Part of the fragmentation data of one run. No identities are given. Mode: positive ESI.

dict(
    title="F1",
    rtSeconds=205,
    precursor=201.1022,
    mzs=np.array([101.0579, 102.0632, 109.0998, 111.0427, 112.0466, 129.0530, 130.0558, 147.0618, 156.1086, 183.0997]),
    intensities=np.array([0.44, 0.05, 0.11, 0.80, 0.13, 1.00, 0.05, 0.06, 0.07, 0.07])
)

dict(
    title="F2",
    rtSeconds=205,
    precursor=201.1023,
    mzs=np.array([101.0579, 109.1003, 111.0425, 112.0447, 129.0532, 130.0559, 137.0931, 147.0632, 155.1032, 183.0992]),
    intensities=np.array([0.74, 0.05, 1.00, 0.05, 0.99, 0.07, 0.05, 0.09, 0.07, 0.12])
)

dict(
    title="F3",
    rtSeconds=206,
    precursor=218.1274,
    mzs=np.array([101.0593, 105.0316, 111.0419, 129.0528, 137.0960, 146.9935, 178.9979, 183.0988, 201.1100, 202.1133]),
    intensities=np.array([0.14, 0.04, 0.28, 0.26, 0.05, 0.04, 0.05, 0.18, 1.00, 0.11])
)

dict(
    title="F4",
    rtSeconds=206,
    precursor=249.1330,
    mzs=np.array([95.0496, 135.0034, 136.0843, 152.0500, 161.0016, 167.0585, 192.0374, 206.1372, 232.0734, 247.1297]),
    intensities=np.array([0.86, 0.83, 0.86, 0.93, 0.83, 1.00, 0.83, 0.83, 0.86, 0.83])
)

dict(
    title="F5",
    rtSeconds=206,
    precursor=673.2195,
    mzs=np.array([137.0563, 140.0453, 153.0530, 181.0475, 182.0515, 199.0574, 313.0863, 331.1498, 343.0984, 344.1030]),
    intensities=np.array([0.08, 0.07, 0.07, 1.00, 0.13, 0.10, 0.15, 0.15, 0.27, 0.07])
)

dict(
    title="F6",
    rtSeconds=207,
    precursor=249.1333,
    mzs=np.array([95.0457, 99.0409, 105.0331, 127.0721, 135.0404, 213.1494, 227.0625, 228.0477, 231.0932, 234.0220]),
    intensities=np.array([0.62, 0.60, 1.00, 0.62, 0.60, 0.57, 0.76, 0.60, 0.62, 0.57])
)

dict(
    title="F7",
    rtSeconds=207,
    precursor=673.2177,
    mzs=np.array([137.0569, 151.0374, 152.0394, 169.0460, 181.0469, 295.0799, 313.0893, 314.0914, 327.1559, 343.0970]),
    intensities=np.array([0.07, 1.00, 0.07, 0.07, 0.37, 0.08, 0.71, 0.07, 0.07, 0.07])
)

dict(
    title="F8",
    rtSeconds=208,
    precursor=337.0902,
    mzs=np.array([149.1321, 152.0426, 165.0883, 169.0431, 171.0602, 185.0774, 194.0539, 258.1036, 284.6878, 335.1781]),
    intensities=np.array([0.21, 0.19, 0.23, 0.32, 0.22, 0.23, 0.21, 0.25, 0.25, 1.00])
)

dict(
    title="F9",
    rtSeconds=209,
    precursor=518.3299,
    mzs=np.array([131.1056, 133.0805, 175.1289, 177.1129, 221.1361, 466.3169, 498.4864, 501.3247, 502.3341, 503.3188]),
    intensities=np.array([0.28, 0.19, 0.28, 0.35, 0.41, 0.19, 0.22, 1.00, 0.23, 0.17])
)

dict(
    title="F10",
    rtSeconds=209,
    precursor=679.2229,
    mzs=np.array([137.0556, 181.0459, 335.1788, 337.1029, 338.1094, 363.1649, 365.1335, 365.1938, 366.1357, 367.1432]),
    intensities=np.array([0.05, 0.07, 0.05, 0.47, 0.20, 0.05, 1.00, 0.04, 0.30, 0.08])
)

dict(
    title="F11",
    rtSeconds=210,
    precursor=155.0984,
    mzs=np.array([95.0833, 99.0779, 101.0583, 107.0820, 109.1000, 110.1067, 113.0570, 119.0839, 127.1087, 137.0941]),
    intensities=np.array([0.82, 0.20, 0.21, 0.18, 1.00, 0.17, 0.36, 0.39, 0.43, 0.50])
)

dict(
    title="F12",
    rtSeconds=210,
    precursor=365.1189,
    mzs=np.array([91.0493, 149.0229, 163.0739, 200.1065, 207.1318, 243.0980, 307.1469, 331.0696, 363.1749, 363.2119]),
    intensities=np.array([0.63, 0.52, 0.49, 0.42, 0.43, 1.00, 0.75, 0.43, 0.86, 0.71])
)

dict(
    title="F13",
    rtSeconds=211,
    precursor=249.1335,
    mzs=np.array([105.0657, 147.0490, 162.0473, 172.1228, 177.0641, 207.1347, 228.1438, 228.9222, 230.1361, 247.0844]),
    intensities=np.array([0.59, 0.85, 0.77, 0.59, 0.69, 0.69, 0.59, 0.69, 0.67, 1.00])
)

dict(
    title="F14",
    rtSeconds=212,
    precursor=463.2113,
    mzs=np.array([107.0479, 131.0459, 133.0621, 283.1679, 307.1665, 331.1675, 349.1763, 350.1790, 373.1770, 391.1862]),
    intensities=np.array([1.00, 0.30, 0.29, 0.53, 0.79, 0.34, 0.61, 0.36, 0.34, 0.46])
)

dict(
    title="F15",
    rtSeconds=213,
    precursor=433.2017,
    mzs=np.array([107.0476, 131.0467, 147.0782, 173.0936, 187.1092, 213.1257, 307.1674, 308.1693, 349.1781, 361.1776]),
    intensities=np.array([0.39, 0.20, 0.11, 0.12, 0.21, 0.11, 1.00, 0.23, 0.26, 0.29])
)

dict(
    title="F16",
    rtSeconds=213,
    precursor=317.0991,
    mzs=np.array([98.9740, 105.0312, 107.0480, 149.0575, 150.0607, 182.9960, 201.0043, 219.0174, 249.0233, 291.0374]),
    intensities=np.array([0.07, 0.13, 0.38, 1.00, 0.12, 0.08, 0.15, 0.07, 0.08, 0.13])
)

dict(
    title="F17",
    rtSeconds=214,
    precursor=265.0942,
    mzs=np.array([102.0445, 115.0522, 145.0625, 173.0576, 190.0604, 203.0672, 205.0829, 206.0883, 217.0840, 235.0948]),
    intensities=np.array([0.16, 0.28, 0.25, 1.00, 0.32, 0.41, 0.83, 0.23, 0.26, 0.18])
)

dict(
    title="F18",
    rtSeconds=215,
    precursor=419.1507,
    mzs=np.array([145.0634, 167.0679, 173.0567, 190.0603, 205.0833, 217.0839, 235.0934, 265.1037, 330.1086, 351.1207]),
    intensities=np.array([0.42, 0.49, 0.49, 0.43, 1.00, 0.76, 0.47, 0.54, 0.45, 0.31])
)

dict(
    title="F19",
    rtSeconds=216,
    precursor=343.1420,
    mzs=np.array([105.0319, 106.0334, 115.0774, 137.0594, 160.0868, 163.0732, 164.0746, 165.0833, 166.0580, 327.0771]),
    intensities=np.array([0.57, 0.06, 0.05, 0.06, 0.04, 1.00, 0.10, 0.04, 0.05, 0.07])
)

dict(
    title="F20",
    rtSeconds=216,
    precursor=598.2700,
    mzs=np.array([124.9991, 157.1073, 167.0689, 184.0710, 246.1556, 293.1837, 299.0557, 340.0981, 449.1416, 569.8015]),
    intensities=np.array([0.44, 0.27, 0.48, 1.00, 0.30, 0.26, 0.27, 0.35, 0.32, 0.27])
)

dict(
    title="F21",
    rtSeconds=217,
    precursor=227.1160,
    mzs=np.array([107.0856, 135.1145, 136.1160, 145.0979, 149.0581, 163.1100, 164.1117, 181.1196, 209.1168, 210.1177]),
    intensities=np.array([0.12, 0.30, 0.15, 0.26, 0.15, 1.00, 0.14, 0.31, 0.50, 0.16])
)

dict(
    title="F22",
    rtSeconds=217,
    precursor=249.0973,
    mzs=np.array([107.0518, 136.9323, 147.0080, 177.0641, 179.0884, 187.1429, 192.0596, 193.1190, 210.0723, 225.0822]),
    intensities=np.array([0.89, 0.82, 0.79, 0.89, 1.00, 0.89, 0.82, 0.75, 0.89, 0.79])
)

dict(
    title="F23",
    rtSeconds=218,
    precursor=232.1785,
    mzs=np.array([105.0315, 106.0841, 108.0848, 137.0951, 158.0582, 170.9120, 171.1350, 203.0319, 209.0633, 214.1760]),
    intensities=np.array([0.38, 1.00, 0.16, 0.13, 0.12, 0.12, 0.51, 0.13, 0.13, 0.26])
)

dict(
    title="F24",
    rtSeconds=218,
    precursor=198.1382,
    mzs=np.array([113.0622, 141.0551, 155.9705, 164.0656, 174.0269, 174.9750, 176.9782, 181.0493, 181.1081, 182.1451]),
    intensities=np.array([0.58, 0.58, 0.61, 1.00, 0.56, 0.53, 0.78, 0.72, 0.58, 0.58])
)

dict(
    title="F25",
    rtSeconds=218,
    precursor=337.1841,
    mzs=np.array([105.0310, 105.0698, 139.0695, 225.0701, 263.1620, 273.1862, 275.1581, 301.2175, 335.1489, 335.1771]),
    intensities=np.array([0.56, 0.44, 0.44, 0.53, 0.49, 0.51, 0.49, 0.47, 0.49, 1.00])
)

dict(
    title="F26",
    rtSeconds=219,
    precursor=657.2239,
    mzs=np.array([133.0625, 149.0580, 149.0884, 181.0469, 182.0524, 313.1532, 339.1588, 340.1659, 343.0993, 415.1359]),
    intensities=np.array([0.22, 0.12, 0.13, 1.00, 0.19, 0.14, 0.12, 0.11, 0.32, 0.12])
)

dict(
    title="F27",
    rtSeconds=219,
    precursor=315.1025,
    mzs=np.array([105.0326, 106.0368, 149.0572, 150.0609, 166.0477, 177.0907, 212.0971, 239.0980, 281.1696, 313.1566]),
    intensities=np.array([0.31, 0.08, 1.00, 0.16, 0.05, 0.08, 0.06, 0.05, 0.08, 0.09])
)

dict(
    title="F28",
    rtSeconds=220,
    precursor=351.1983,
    mzs=np.array([151.0954, 167.1049, 197.0092, 249.1592, 259.1506, 268.1003, 272.1128, 275.1582, 335.2100, 349.1951]),
    intensities=np.array([0.33, 0.39, 0.33, 0.36, 0.33, 0.37, 0.36, 0.32, 0.35, 1.00])
)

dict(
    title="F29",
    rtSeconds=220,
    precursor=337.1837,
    mzs=np.array([145.0787, 153.0888, 247.1423, 259.1268, 277.1405, 299.1232, 299.2058, 319.1982, 335.0972, 335.1806]),
    intensities=np.array([0.52, 0.46, 0.46, 0.44, 0.46, 0.56, 0.46, 0.50, 0.69, 1.00])
)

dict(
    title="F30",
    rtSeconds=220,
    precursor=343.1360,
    mzs=np.array([105.0310, 106.0351, 155.1136, 160.0893, 163.0733, 164.0784, 186.1027, 203.1085, 293.2051, 311.2217]),
    intensities=np.array([0.57, 0.05, 0.05, 0.04, 1.00, 0.13, 0.04, 0.05, 0.07, 0.06])
)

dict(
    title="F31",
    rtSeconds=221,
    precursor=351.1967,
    mzs=np.array([119.0915, 122.0759, 135.0843, 194.1315, 203.0375, 263.0918, 265.0839, 317.2070, 349.1693, 349.1956]),
    intensities=np.array([0.23, 0.21, 0.20, 0.22, 0.20, 0.42, 0.21, 0.27, 0.28, 1.00])
)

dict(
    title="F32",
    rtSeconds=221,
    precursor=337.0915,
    mzs=np.array([145.0667, 149.0932, 151.0392, 181.0305, 201.0931, 231.0931, 237.0967, 249.1246, 335.1806, 335.2426]),
    intensities=np.array([0.20, 0.18, 0.18, 0.19, 0.19, 0.19, 0.20, 0.20, 1.00, 0.33])
)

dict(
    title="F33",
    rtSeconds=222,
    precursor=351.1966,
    mzs=np.array([113.0601, 127.0729, 133.9544, 147.0610, 164.0120, 215.0435, 243.1422, 280.1006, 349.1562, 349.1955]),
    intensities=np.array([0.23, 0.23, 0.22, 0.23, 0.21, 0.21, 0.21, 0.21, 0.33, 1.00])
)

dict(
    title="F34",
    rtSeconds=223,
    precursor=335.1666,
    mzs=np.array([109.0626, 149.0557, 150.0603, 173.0944, 223.0850, 277.1063, 301.1242, 319.1860, 333.1624, 333.1930]),
    intensities=np.array([0.26, 0.78, 1.00, 0.24, 0.25, 0.40, 0.24, 0.32, 0.27, 0.41])
)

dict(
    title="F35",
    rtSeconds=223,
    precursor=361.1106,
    mzs=np.array([105.0322, 105.0704, 163.0736, 164.0748, 207.0592, 289.1769, 327.1740, 329.0966, 333.1262]),
    intensities=np.array([0.27, 0.07, 1.00, 0.12, 0.05, 0.06, 0.04, 0.09, 0.05])
)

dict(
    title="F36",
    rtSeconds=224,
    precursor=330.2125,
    mzs=np.array([98.9697, 105.0325, 126.0262, 149.0579, 151.1345, 175.1144, 209.1167, 295.1847, 313.1797, 328.1313]),
    intensities=np.array([0.08, 0.41, 0.08, 1.00, 0.08, 0.09, 0.15, 0.24, 0.10, 0.09])
)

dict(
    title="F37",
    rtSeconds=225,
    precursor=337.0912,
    mzs=np.array([139.1232, 151.0465, 152.0672, 178.1318, 196.0977, 269.0876, 291.1989, 297.1630, 316.0008, 335.1804]),
    intensities=np.array([0.11, 0.12, 0.12, 0.11, 0.10, 0.12, 0.10, 0.10, 0.10, 1.00])
)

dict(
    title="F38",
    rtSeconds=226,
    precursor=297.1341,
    mzs=np.array([177.0894, 189.0641, 199.0730, 211.0733, 213.0851, 223.0715, 237.0908, 251.1039, 279.1356, 280.1375]),
    intensities=np.array([0.23, 0.16, 0.21, 0.16, 0.16, 0.20, 0.75, 0.17, 1.00, 0.23])
)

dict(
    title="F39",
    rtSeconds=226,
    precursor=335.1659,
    mzs=np.array([122.1001, 135.1143, 149.0573, 149.1005, 150.0595, 151.0563, 280.1406, 280.1939, 296.0981, 333.1883]),
    intensities=np.array([0.38, 0.47, 1.00, 0.43, 0.68, 0.37, 0.62, 0.49, 0.41, 0.50])
)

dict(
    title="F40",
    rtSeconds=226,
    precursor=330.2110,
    mzs=np.array([105.0320, 149.0579, 150.0602, 173.0814, 181.0627, 209.1185, 261.1952, 285.1812, 295.1907, 297.1973]),
    intensities=np.array([0.34, 1.00, 0.10, 0.08, 0.07, 0.14, 0.07, 0.08, 0.15, 0.11])
)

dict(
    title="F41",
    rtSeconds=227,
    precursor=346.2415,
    mzs=np.array([105.0310, 155.1045, 163.0729, 164.0757, 189.1253, 211.1653, 293.2106, 294.2076, 311.2195, 312.2215]),
    intensities=np.array([0.28, 0.18, 0.48, 0.28, 0.16, 0.67, 0.21, 0.15, 1.00, 0.29])
)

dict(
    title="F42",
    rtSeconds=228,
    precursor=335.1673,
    mzs=np.array([105.0334, 149.0567, 149.0932, 150.0583, 151.0596, 197.0510, 258.1100, 289.0992, 333.1661, 333.1967]),
    intensities=np.array([0.21, 1.00, 0.26, 0.62, 0.21, 0.17, 0.19, 0.18, 0.29, 0.44])
)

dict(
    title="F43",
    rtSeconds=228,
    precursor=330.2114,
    mzs=np.array([105.0325, 109.0605, 119.0806, 149.0575, 150.0607, 153.0925, 209.1134, 275.1548, 277.1773, 295.1860]),
    intensities=np.array([0.20, 0.08, 0.06, 1.00, 0.17, 0.07, 0.24, 0.07, 0.07, 0.45])
)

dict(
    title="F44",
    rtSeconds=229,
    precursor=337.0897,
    mzs=np.array([109.1000, 182.0753, 218.9325, 243.0772, 251.1056, 256.0826, 267.0174, 289.1174, 312.1392, 335.1806]),
    intensities=np.array([0.08, 0.07, 0.07, 0.07, 0.08, 0.07, 0.08, 0.09, 0.07, 1.00])
)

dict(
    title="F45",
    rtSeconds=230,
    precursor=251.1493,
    mzs=np.array([105.0353, 121.0982, 161.9891, 169.1156, 193.0500, 221.0970, 233.1493, 237.0887, 249.1073, 249.1419]),
    intensities=np.array([0.57, 0.32, 0.28, 0.29, 0.32, 0.30, 0.41, 0.29, 0.49, 1.00])
)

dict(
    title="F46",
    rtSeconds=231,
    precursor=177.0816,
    mzs=np.array([105.0317, 106.0347, 115.0518, 123.0414, 129.0216, 147.0316, 148.1141, 165.0401, 175.1197, 175.1454]),
    intensities=np.array([1.00, 0.17, 0.07, 0.30, 0.27, 0.12, 0.09, 0.15, 0.08, 0.14])
)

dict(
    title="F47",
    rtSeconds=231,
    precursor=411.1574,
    mzs=np.array([217.0816, 218.0844, 223.0782, 311.1209, 411.1608]),
    intensities=np.array([1.00, 0.14, 0.11, 0.09, 0.07])
)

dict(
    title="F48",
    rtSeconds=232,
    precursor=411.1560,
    mzs=np.array([107.0854, 177.0932, 217.0810, 218.0853, 223.0772, 252.0611, 351.1400, 352.1418, 409.2141, 411.1600]),
    intensities=np.array([0.09, 0.09, 1.00, 0.20, 0.11, 0.07, 0.16, 0.08, 0.10, 0.49])
)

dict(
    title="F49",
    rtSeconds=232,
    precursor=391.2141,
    mzs=np.array([129.0844, 213.1101, 231.1216, 245.1369, 262.1158, 355.2115, 373.2188, 374.2209, 389.1880, 391.2109]),
    intensities=np.array([0.11, 0.13, 0.21, 0.23, 0.13, 0.22, 1.00, 0.28, 0.13, 0.16])
)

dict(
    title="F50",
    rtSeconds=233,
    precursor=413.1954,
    mzs=np.array([155.0977, 163.0700, 184.1010, 185.1149, 187.0722, 191.1046, 191.9631, 289.1365, 393.1624, 411.1602]),
    intensities=np.array([0.23, 0.23, 0.29, 0.27, 0.23, 0.26, 0.23, 0.23, 0.28, 1.00])
)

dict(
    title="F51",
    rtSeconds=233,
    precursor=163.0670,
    mzs=np.array([105.0318, 106.0362, 135.0526, 147.0418]),
    intensities=np.array([1.00, 0.08, 0.05, 0.05])
)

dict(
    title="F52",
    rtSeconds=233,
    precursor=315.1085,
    mzs=np.array([105.0326, 106.0332, 149.0578, 150.0609, 155.0977, 156.9080, 177.0928, 219.1120, 285.1309, 313.1638]),
    intensities=np.array([0.57, 0.11, 1.00, 0.15, 0.10, 0.07, 0.27, 0.08, 0.09, 0.10])
)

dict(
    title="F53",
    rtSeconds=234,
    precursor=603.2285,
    mzs=np.array([261.1085, 262.1081, 365.1328, 366.1361, 367.1333]),
    intensities=np.array([0.17, 0.04, 1.00, 0.27, 0.09])
)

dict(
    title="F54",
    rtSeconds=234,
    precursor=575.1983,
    mzs=np.array([143.1074, 259.0964, 261.1078, 262.1084, 335.1700, 337.1011, 338.1049, 365.1360, 366.1312, 539.3525]),
    intensities=np.array([0.07, 0.07, 0.35, 0.08, 0.06, 1.00, 0.34, 0.06, 0.05, 0.05])
)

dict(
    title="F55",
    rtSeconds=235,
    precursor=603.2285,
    mzs=np.array([166.0861, 182.0592, 259.0925, 261.1058, 327.9190, 337.1055, 338.1028, 365.1320, 366.1377, 367.1363]),
    intensities=np.array([0.05, 0.05, 0.05, 0.19, 0.05, 0.06, 0.08, 1.00, 0.23, 0.08])
)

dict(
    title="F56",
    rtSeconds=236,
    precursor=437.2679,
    mzs=np.array([91.0550, 105.0372, 155.1076, 197.0148, 265.0716, 351.2089, 434.2487, 435.1514, 435.2326, 435.2644]),
    intensities=np.array([0.26, 0.29, 0.25, 0.25, 0.24, 0.26, 0.43, 0.33, 0.49, 1.00])
)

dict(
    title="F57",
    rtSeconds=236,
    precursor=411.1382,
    mzs=np.array([149.1321, 189.0315, 193.1245, 195.0912, 217.0811, 337.1602, 351.1373, 359.2559, 379.1166, 391.2093]),
    intensities=np.array([0.68, 0.68, 0.76, 0.76, 0.70, 0.68, 1.00, 0.76, 0.68, 0.84])
)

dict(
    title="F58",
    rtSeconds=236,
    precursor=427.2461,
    mzs=np.array([123.0796, 127.0752, 135.1167, 195.0995, 209.1109, 263.1201, 275.1285, 296.1939, 321.1284, 425.2386]),
    intensities=np.array([0.81, 0.68, 0.73, 0.70, 0.68, 0.70, 0.68, 0.70, 0.70, 1.00])
)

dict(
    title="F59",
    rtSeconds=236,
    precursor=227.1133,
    mzs=np.array([105.0323, 107.0847, 128.1127, 148.9865, 149.0558, 155.0606, 165.1269, 167.0612, 187.0667, 225.1060]),
    intensities=np.array([0.62, 0.46, 0.50, 0.46, 1.00, 0.50, 0.50, 0.46, 0.46, 0.52])
)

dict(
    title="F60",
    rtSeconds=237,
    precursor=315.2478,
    mzs=np.array([100.0745, 105.0316, 106.0830, 149.0579, 150.0646, 163.0765, 177.0882, 187.1103, 212.1981, 310.1018]),
    intensities=np.array([0.04, 0.21, 0.05, 1.00, 0.06, 0.04, 0.20, 0.04, 0.08, 0.04])
)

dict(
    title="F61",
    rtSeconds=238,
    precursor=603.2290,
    mzs=np.array([261.1069, 365.1328, 366.1354, 367.1388]),
    intensities=np.array([0.20, 1.00, 0.28, 0.09])
)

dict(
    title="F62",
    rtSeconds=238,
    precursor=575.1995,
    mzs=np.array([105.0290, 160.9893, 261.1077, 262.1129, 311.1004, 337.1035, 338.1083, 339.1132, 340.0637, 358.0763]),
    intensities=np.array([0.08, 0.07, 0.30, 0.07, 0.05, 1.00, 0.23, 0.05, 0.08, 0.13])
)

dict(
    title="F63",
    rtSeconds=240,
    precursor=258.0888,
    mzs=np.array([105.0317, 106.0345, 163.0732, 164.0750, 239.1248, 240.1279]),
    intensities=np.array([0.36, 0.04, 1.00, 0.19, 0.38, 0.09])
)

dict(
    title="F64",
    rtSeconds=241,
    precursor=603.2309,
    mzs=np.array([261.1068, 262.1074, 365.1324, 366.1348, 367.1324]),
    intensities=np.array([0.21, 0.04, 1.00, 0.15, 0.05])
)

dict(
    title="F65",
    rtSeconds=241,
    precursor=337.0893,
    mzs=np.array([98.9717, 109.0979, 121.0675, 145.1025, 150.9829, 151.1100, 183.1041, 253.0088, 335.1793, 335.2126]),
    intensities=np.array([0.41, 0.37, 0.44, 0.34, 0.34, 0.57, 0.38, 0.37, 1.00, 0.75])
)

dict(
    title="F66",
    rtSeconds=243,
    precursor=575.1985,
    mzs=np.array([178.9989, 197.0116, 225.1447, 261.1074, 262.1119, 337.1013, 338.1077, 340.0677, 358.0776, 365.1313]),
    intensities=np.array([0.05, 0.05, 0.06, 0.52, 0.10, 1.00, 0.23, 0.08, 0.13, 0.05])
)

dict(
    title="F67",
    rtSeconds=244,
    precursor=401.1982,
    mzs=np.array([105.0290, 130.0802, 171.0974, 189.1109, 215.0286, 227.1278, 245.1343, 258.1044, 383.2063, 399.1056]),
    intensities=np.array([0.50, 0.42, 0.79, 0.53, 0.42, 0.79, 0.60, 0.56, 1.00, 0.58])
)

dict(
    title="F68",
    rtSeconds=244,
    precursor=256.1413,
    mzs=np.array([105.0316, 117.0893, 163.0734, 164.0768, 239.1253]),
    intensities=np.array([0.18, 0.11, 1.00, 0.14, 0.05])
)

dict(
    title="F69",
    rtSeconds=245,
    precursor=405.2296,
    mzs=np.array([125.0941, 163.0722, 171.0969, 189.1102, 217.1393, 227.1267, 245.1346, 369.2256, 387.2346, 388.2388]),
    intensities=np.array([0.10, 0.10, 0.15, 0.29, 0.52, 0.35, 0.83, 0.41, 1.00, 0.14])
)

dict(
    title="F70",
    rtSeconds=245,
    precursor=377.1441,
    mzs=np.array([105.0354, 181.1188, 206.0867, 258.0981, 259.1032, 277.0709, 295.0889, 297.1664, 329.1946, 374.2392]),
    intensities=np.array([0.12, 0.08, 0.07, 1.00, 0.12, 0.08, 0.11, 0.09, 0.08, 0.07])
)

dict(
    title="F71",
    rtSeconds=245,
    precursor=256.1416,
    mzs=np.array([105.0319, 117.0894, 163.0733, 164.0766, 197.0815, 239.1260]),
    intensities=np.array([0.21, 0.07, 1.00, 0.11, 0.05, 0.06])
)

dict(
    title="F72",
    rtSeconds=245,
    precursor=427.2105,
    mzs=np.array([108.0517, 108.9629, 123.0421, 133.0952, 249.0889, 261.1134, 310.1092, 317.1362, 359.2267, 380.1973]),
    intensities=np.array([0.57, 0.57, 0.57, 0.93, 0.93, 0.61, 0.77, 0.59, 0.59, 1.00])
)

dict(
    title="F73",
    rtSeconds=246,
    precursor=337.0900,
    mzs=np.array([98.9736, 107.0208, 133.0676, 150.9805, 151.0367, 221.9521, 224.1434, 253.0087, 335.1837, 335.2183]),
    intensities=np.array([0.25, 0.24, 0.24, 0.37, 0.21, 0.22, 0.23, 0.25, 0.28, 1.00])
)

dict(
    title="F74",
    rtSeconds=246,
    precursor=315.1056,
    mzs=np.array([105.0317, 139.1108, 149.0582, 155.1051, 177.0871, 277.2113, 278.2154, 295.2222, 313.1546, 313.2030]),
    intensities=np.array([0.43, 0.16, 1.00, 0.13, 0.10, 0.29, 0.12, 0.10, 0.13, 0.14])
)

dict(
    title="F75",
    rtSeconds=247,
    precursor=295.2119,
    mzs=np.array([107.0843, 133.1007, 151.1091, 161.1298, 163.0738, 163.1083, 179.1400, 250.2292, 277.2140, 278.2171]),
    intensities=np.array([0.32, 0.22, 0.43, 0.28, 0.16, 0.19, 0.31, 0.16, 1.00, 0.30])
)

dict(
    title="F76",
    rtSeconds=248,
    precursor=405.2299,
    mzs=np.array([171.1002, 189.1113, 217.1416, 218.1484, 227.1243, 245.1361, 369.2238, 387.2344, 388.2385, 389.2396]),
    intensities=np.array([0.12, 0.08, 0.18, 0.06, 0.19, 0.24, 0.25, 1.00, 0.18, 0.06])
)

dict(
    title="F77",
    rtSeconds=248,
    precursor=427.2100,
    mzs=np.array([180.0233, 225.1625, 260.1196, 271.0608, 305.2089, 308.2696, 356.2379, 377.2686, 425.2143, 425.2490]),
    intensities=np.array([0.38, 0.38, 0.35, 0.36, 0.35, 0.38, 0.38, 0.41, 1.00, 0.54])
)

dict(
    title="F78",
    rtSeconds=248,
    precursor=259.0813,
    mzs=np.array([103.0739, 105.0302, 118.0912, 123.0817, 147.0778, 163.0771, 165.0799, 199.1681, 240.1227, 257.0919]),
    intensities=np.array([0.23, 0.25, 0.21, 0.23, 0.21, 0.21, 0.21, 1.00, 0.22, 0.24])
)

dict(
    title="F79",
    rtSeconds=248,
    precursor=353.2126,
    mzs=np.array([91.0530, 105.0676, 127.0123, 145.0977, 155.1100, 157.0891, 175.1116, 209.1193, 298.2125, 351.2095]),
    intensities=np.array([0.74, 0.36, 0.37, 0.39, 0.35, 0.36, 0.36, 0.35, 0.33, 1.00])
)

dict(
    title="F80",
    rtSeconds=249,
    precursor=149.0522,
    mzs=np.array([98.9578, 103.0578, 105.0315, 106.0358, 121.0270, 123.0465, 128.0564]),
    intensities=np.array([0.12, 0.12, 1.00, 0.27, 0.11, 0.11, 0.13])
)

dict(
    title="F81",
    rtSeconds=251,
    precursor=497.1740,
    mzs=np.array([116.0583, 197.0091, 201.0903, 261.1067, 262.1118, 268.1587, 281.9737, 437.1777, 461.3185, 463.2947]),
    intensities=np.array([0.04, 0.05, 0.04, 1.00, 0.18, 0.05, 0.05, 0.08, 0.07, 0.05])
)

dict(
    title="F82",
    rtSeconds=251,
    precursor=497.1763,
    mzs=np.array([119.0828, 149.0665, 187.1129, 261.1075, 262.1096, 283.7994, 305.1048, 437.1793, 495.2411, 495.3183]),
    intensities=np.array([0.07, 0.08, 0.08, 1.00, 0.19, 0.08, 0.07, 0.12, 0.08, 0.12])
)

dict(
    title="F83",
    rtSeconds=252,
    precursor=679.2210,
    mzs=np.array([131.0844, 133.0846, 149.0883, 159.0971, 177.1098, 337.1035, 365.1338, 366.1340, 367.1483, 677.3722]),
    intensities=np.array([0.08, 0.10, 0.08, 0.07, 0.06, 0.45, 1.00, 0.33, 0.10, 0.07])
)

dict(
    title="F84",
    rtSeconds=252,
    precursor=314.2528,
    mzs=np.array([105.0311, 119.0784, 140.1121, 149.0567, 150.0635, 157.0723, 199.0795, 215.1831, 262.1083, 265.8165]),
    intensities=np.array([0.27, 0.06, 0.06, 1.00, 0.13, 0.06, 0.06, 0.06, 0.06, 0.06])
)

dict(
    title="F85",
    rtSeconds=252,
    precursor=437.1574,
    mzs=np.array([201.1101, 235.1324, 273.1661, 317.1352, 318.1381, 377.1541, 378.1527, 401.2146, 402.2167, 435.2686]),
    intensities=np.array([0.53, 0.19, 0.22, 0.19, 0.18, 1.00, 0.30, 0.48, 0.18, 0.40])
)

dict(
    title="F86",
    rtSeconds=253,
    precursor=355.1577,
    mzs=np.array([91.0512, 117.0677, 133.0997, 142.0770, 209.1122, 235.1300, 274.0872, 311.0440, 321.2030, 353.1499]),
    intensities=np.array([0.16, 0.19, 0.10, 0.11, 0.11, 1.00, 0.11, 0.11, 0.14, 0.15])
)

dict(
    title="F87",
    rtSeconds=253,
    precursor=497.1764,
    mzs=np.array([155.1034, 215.1976, 259.0925, 260.0948, 261.1074, 262.1111, 287.2361, 325.1632, 461.2812, 495.2512]),
    intensities=np.array([0.05, 0.06, 0.51, 0.11, 1.00, 0.11, 0.05, 0.05, 0.05, 0.06])
)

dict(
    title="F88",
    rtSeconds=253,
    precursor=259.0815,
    mzs=np.array([125.0927, 137.0548, 160.9910, 164.0763, 176.0944, 225.1399, 233.0618, 245.0656, 246.0774, 257.2468]),
    intensities=np.array([0.86, 0.63, 0.55, 1.00, 0.55, 0.76, 0.57, 0.76, 0.59, 0.55])
)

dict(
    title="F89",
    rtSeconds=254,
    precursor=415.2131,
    mzs=np.array([117.0693, 141.0905, 143.0989, 171.0989, 189.1118, 222.0468, 227.1261, 260.0935, 261.1082, 397.2219]),
    intensities=np.array([0.24, 0.17, 0.20, 0.66, 0.38, 0.15, 1.00, 0.18, 0.55, 0.30])
)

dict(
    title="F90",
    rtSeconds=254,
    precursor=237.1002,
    mzs=np.array([91.0530, 105.0309, 107.0797, 108.0868, 115.0734, 124.9860, 163.0743, 180.0154, 209.0453, 227.1161]),
    intensities=np.array([0.11, 0.60, 0.07, 0.07, 0.23, 0.07, 1.00, 0.08, 0.10, 0.08])
)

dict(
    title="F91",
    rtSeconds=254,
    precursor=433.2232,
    mzs=np.array([125.0938, 171.1002, 189.1091, 227.1262, 245.1359, 246.1391, 397.2185, 398.2214, 415.2313, 416.2341]),
    intensities=np.array([0.08, 0.11, 0.06, 0.56, 1.00, 0.18, 0.29, 0.08, 0.49, 0.15])
)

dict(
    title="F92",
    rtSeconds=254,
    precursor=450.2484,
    mzs=np.array([125.0959, 227.1264, 228.1276, 245.1356, 246.1404, 247.1370, 397.2205, 415.2307, 416.2313, 433.2325]),
    intensities=np.array([0.06, 0.60, 0.07, 1.00, 0.18, 0.06, 0.26, 0.67, 0.20, 0.07])
)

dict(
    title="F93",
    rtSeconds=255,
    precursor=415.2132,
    mzs=np.array([108.0889, 125.0921, 155.1100, 171.1005, 213.1086, 227.1249, 261.1075, 262.1163, 395.2766, 397.2174]),
    intensities=np.array([0.21, 0.29, 0.23, 0.28, 0.21, 0.66, 1.00, 0.22, 0.30, 0.28])
)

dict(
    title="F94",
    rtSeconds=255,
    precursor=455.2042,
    mzs=np.array([137.0555, 175.0133, 211.0847, 217.1386, 230.1601, 246.1616, 261.1082, 355.1243, 452.2664, 453.2542]),
    intensities=np.array([0.71, 0.71, 0.71, 0.71, 0.89, 0.89, 0.77, 0.77, 1.00, 0.94])
)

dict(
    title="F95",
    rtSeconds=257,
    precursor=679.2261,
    mzs=np.array([93.0673, 287.1688, 337.1040, 338.1022, 365.1341, 366.1349, 367.1337, 367.9047, 419.2484, 471.1851]),
    intensities=np.array([0.06, 0.06, 0.67, 0.14, 1.00, 0.27, 0.07, 0.07, 0.07, 0.06])
)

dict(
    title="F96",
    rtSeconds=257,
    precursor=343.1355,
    mzs=np.array([105.0316, 106.0355, 125.0594, 163.0737, 164.0777, 236.0939, 267.0627, 267.1992, 311.1493, 325.1939]),
    intensities=np.array([0.34, 0.07, 0.06, 1.00, 0.11, 0.11, 0.06, 0.06, 0.06, 0.07])
)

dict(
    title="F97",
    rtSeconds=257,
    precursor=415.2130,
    mzs=np.array([107.0855, 125.0933, 153.0961, 171.1009, 189.1125, 227.1264, 228.1296, 235.1310, 262.1054, 397.2187]),
    intensities=np.array([0.16, 0.31, 0.17, 0.55, 0.20, 1.00, 0.16, 0.21, 0.17, 0.52])
)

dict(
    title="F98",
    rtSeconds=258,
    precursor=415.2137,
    mzs=np.array([125.0932, 171.0991, 172.1033, 189.1110, 190.1082, 227.1234, 228.1303, 235.1313, 261.1089, 398.2269]),
    intensities=np.array([0.27, 0.73, 0.16, 0.39, 0.18, 1.00, 0.20, 0.24, 0.17, 0.18])
)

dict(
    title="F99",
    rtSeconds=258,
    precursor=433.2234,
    mzs=np.array([125.0948, 171.1000, 189.1107, 227.1260, 228.1289, 245.1358, 397.2196, 398.2244, 415.2311, 416.2321]),
    intensities=np.array([0.13, 0.07, 0.08, 0.79, 0.14, 0.53, 0.33, 0.13, 1.00, 0.34])
)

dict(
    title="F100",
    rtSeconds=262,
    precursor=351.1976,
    mzs=np.array([105.0330, 132.0901, 145.1001, 151.0919, 241.0848, 274.0839, 311.1597, 344.6558, 349.1982, 349.2446]),
    intensities=np.array([0.83, 0.47, 0.47, 0.47, 0.53, 0.49, 0.49, 0.51, 1.00, 0.51])
)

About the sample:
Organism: Homo sapiens
MS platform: maXis
Study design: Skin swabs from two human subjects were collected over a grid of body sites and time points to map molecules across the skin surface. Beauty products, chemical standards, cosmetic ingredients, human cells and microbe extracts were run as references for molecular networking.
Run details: material: skin swab
Dataset: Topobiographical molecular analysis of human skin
